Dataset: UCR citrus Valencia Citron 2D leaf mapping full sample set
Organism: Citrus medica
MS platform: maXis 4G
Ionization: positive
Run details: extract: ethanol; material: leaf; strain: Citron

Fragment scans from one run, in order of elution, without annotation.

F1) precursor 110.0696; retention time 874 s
top (60-100%): 110.0705
mid (5-25%): 88.0016; 100.0137

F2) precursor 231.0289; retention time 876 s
top (60-100%): 148.9752; 171.9922
high (25-60%): 158.9696
mid (5-25%): 149.9725; 150.9710; 173.9879; 181.0038; 184.8868; 191.0017; 191.0241; 191.0915; 192.0277; 207.0382; 208.0382

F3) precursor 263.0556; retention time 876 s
top (60-100%): 181.0009; 204.0198
high (25-60%): 121.9658; 144.9826; 183.0023; 190.9981
mid (5-25%): 141.9692; 144.9635; 145.9846; 162.9924; 179.0056; 186.9948; 205.0170; 206.0194

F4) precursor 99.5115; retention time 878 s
top (60-100%): 97.0091
high (25-60%): 88.0032; 98.0073
mid (5-25%): 89.0011; 92.9463
low (0-5%): 74.9259; 74.9390; 78.9984; 79.9980; 87.0033; 94.9390; 96.9835

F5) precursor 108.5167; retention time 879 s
top (60-100%): 98.0122
high (25-60%): 97.0089
mid (5-25%): 80.9308; 85.0060; 87.0068; 88.0043; 89.0038; 91.0052; 98.9443; 100.0101; 106.0119; 107.0161
low (0-5%): 92.9432; 105.9743

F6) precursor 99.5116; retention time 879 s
top (60-100%): 97.0088
high (25-60%): 88.0038
mid (5-25%): 98.0074
low (0-5%): 74.9359; 76.9327; 78.9979; 89.0045; 93.0006

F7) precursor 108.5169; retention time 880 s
top (60-100%): 87.0041; 98.0143
high (25-60%): 106.0152
mid (5-25%): 78.9981; 80.9290; 82.9266; 85.0087; 90.0848; 97.0097; 98.9471; 107.0109

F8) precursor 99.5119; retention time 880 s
top (60-100%): 97.0087
high (25-60%): 88.0034; 98.0070
mid (5-25%): 89.0024
low (0-5%): 74.9396; 78.9968; 79.9963; 80.9306; 83.9983; 87.0011; 90.0001; 91.0006; 91.9605; 96.0093

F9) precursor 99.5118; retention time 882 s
top (60-100%): 97.0081
high (25-60%): 87.0030; 88.0037
mid (5-25%): 77.9967; 78.9980; 89.0027; 90.9486; 96.0096; 97.0340; 98.0086

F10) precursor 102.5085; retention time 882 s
top (60-100%): 88.0224
high (25-60%): 79.0159; 97.0274
mid (5-25%): 91.0018; 99.0054; 100.0034; 101.0019
low (0-5%): 91.9983

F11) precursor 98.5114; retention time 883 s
top (60-100%): 87.0032; 96.0082
mid (5-25%): 77.9998; 88.0040; 97.0077
low (0-5%): 86.0060

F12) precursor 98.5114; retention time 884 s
top (60-100%): 87.0032; 96.0087
mid (5-25%): 88.0037; 90.9447; 97.0087
low (0-5%): 74.9379; 77.9989; 79.0226; 82.9960; 86.0065; 87.9311; 95.0099; 95.9446

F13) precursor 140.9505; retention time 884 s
top (60-100%): 140.9497
mid (5-25%): 98.9740; 113.9640; 116.9829; 131.9686; 136.9550
low (0-5%): 107.9447; 118.9374; 122.9552; 123.9660; 125.9409; 126.0473; 128.9525; 135.0002

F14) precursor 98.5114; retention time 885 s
top (60-100%): 87.0034; 96.0087
mid (5-25%): 77.9993; 88.0021; 88.0236; 90.9470; 95.0115; 97.0105
low (0-5%): 80.9257; 86.0060; 87.0426; 90.9822; 96.1227

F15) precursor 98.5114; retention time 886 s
top (60-100%): 87.0033; 96.0089
mid (5-25%): 77.9983; 97.0072
low (0-5%): 79.0164; 83.9958; 86.0068; 88.0047; 88.0229; 90.9487

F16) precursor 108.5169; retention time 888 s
top (60-100%): 87.0040; 96.0083
high (25-60%): 98.0143; 106.0326
mid (5-25%): 77.9975; 82.0103; 86.0072; 95.0149; 97.0282; 97.9900; 99.0167; 105.0130
low (0-5%): 88.0274; 90.9483

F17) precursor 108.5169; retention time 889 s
top (60-100%): 87.0027
high (25-60%): 96.0085
mid (5-25%): 86.0055; 95.0089; 106.0317
low (0-5%): 77.9985; 80.9384; 88.0206; 94.0171; 97.0062; 97.0287; 98.0124; 99.9390; 105.0144

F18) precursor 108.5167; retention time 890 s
top (60-100%): 87.0038; 96.0083
mid (5-25%): 77.9959; 86.0058; 90.9018; 95.0102; 97.9606; 98.0171; 99.0125; 99.9511; 106.0324
low (0-5%): 78.0624; 88.0236; 98.1149

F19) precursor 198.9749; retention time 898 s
top (60-100%): 118.9428; 155.9744
high (25-60%): 90.9466; 128.9511; 132.9576; 159.9671; 173.9826; 177.9554; 195.9678
mid (5-25%): 111.9822; 136.9509; 150.9576; 152.9690; 158.9654

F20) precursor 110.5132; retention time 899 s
top (60-100%): 87.0042
high (25-60%): 96.0087
mid (5-25%): 88.0032; 89.0016; 90.9499; 97.0102; 99.0141; 99.9474; 106.0148
low (0-5%): 77.9983; 86.0119; 97.9465; 98.0105; 100.9430

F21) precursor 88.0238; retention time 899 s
top (60-100%): 77.9989
high (25-60%): 86.0048
mid (5-25%): 77.0014; 79.0192; 86.0544

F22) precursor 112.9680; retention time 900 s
top (60-100%): 90.9474
high (25-60%): 97.0107
mid (5-25%): 74.9367; 79.9952; 84.9252; 87.0033; 88.9995; 92.9476; 96.0072; 100.9425; 101.0073; 103.9477; 106.0180; 107.0136
